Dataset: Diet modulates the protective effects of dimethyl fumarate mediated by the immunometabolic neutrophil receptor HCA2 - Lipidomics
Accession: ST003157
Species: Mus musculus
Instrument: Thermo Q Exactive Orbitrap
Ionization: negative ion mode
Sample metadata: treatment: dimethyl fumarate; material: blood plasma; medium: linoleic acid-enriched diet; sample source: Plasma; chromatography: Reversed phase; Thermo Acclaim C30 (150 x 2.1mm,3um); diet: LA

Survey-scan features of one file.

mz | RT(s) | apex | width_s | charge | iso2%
2797.761 | 239 | 6.0e5 | 13 | 1 | -
1660.117 | 239 | 4.7e5 | 12 | - | -
1605.053 | 239 | 4.4e5 | 12 | 1 | -
1137.525 | 239 | 3.6e5 | 16 | - | -
568.721 | 239 | 2.9e5 | 11 | - | -
650.365 | 239 | 2.8e5 | 22 | - | -
816.538 | 239 | 2.5e5 | 15 | - | -
1089.707 | 239 | 2.3e5 | 19 | - | -
1150.687 | 239 | 2.1e5 | 20 | - | -
1061.677 | 242 | 1.0e6 | 9 | 1 | -
1641.099 | 242 | 8.1e5 | 12 | 1 | -
568.398 | 242 | 8.1e5 | 12 | - | -
509.288 | 242 | 5.9e5 | 12 | - | -
564.330 | 242 | 4.5e5 | 15 | - | -
1203.737 | 242 | 3.7e5 | 20 | 1 | -
2342.402 | 242 | 3.7e5 | 17 | 1 | -
626.321 | 242 | 2.3e5 | 23 | - | -
1241.712 | 242 | 2.0e5 | 22 | - | -
1810.020 | 242 | 2.0e5 | 19 | - | -
1595.019 | 244 | 7.4e5 | 13 | 1 | 36
2050.388 | 244 | 6.4e5 | 12 | - | -
309.279 | 244 | 5.6e5 | 13 | - | -
1185.728 | 244 | 4.7e5 | 17 | - | -
1710.089 | 244 | 4.1e5 | 13 | - | -
506.324 | 247 | 1.0e6 | 9 | 1 | -
1071.659 | 247 | 7.4e5 | 15 | - | -
548.296 | 247 | 6.7e5 | 16 | 1 | -
705.340 | 247 | 4.7e5 | 25 | - | -
1139.647 | 247 | 4.4e5 | 8 | 1 | -
1664.015 | 247 | 3.3e5 | 15 | - | -
1029.688 | 247 | 2.7e5 | 6 | - | -
867.361 | 247 | 2.2e5 | 6 | - | -
1217.672 | 247 | 2.1e5 | 8 | - | -
1253.713 | 247 | 2.1e5 | 6 | - | -
772.324 | 249 | 6.4e5 | 11 | - | -
1363.674 | 249 | 3.6e5 | 8 | - | -
1431.660 | 249 | 2.4e5 | 6 | 1 | -
616.284 | 249 | 2.3e5 | 6 | - | -
680.375 | 249 | 2.0e5 | 9 | - | -
592.322 | 249 | 1.8e5 | 4 | - | -
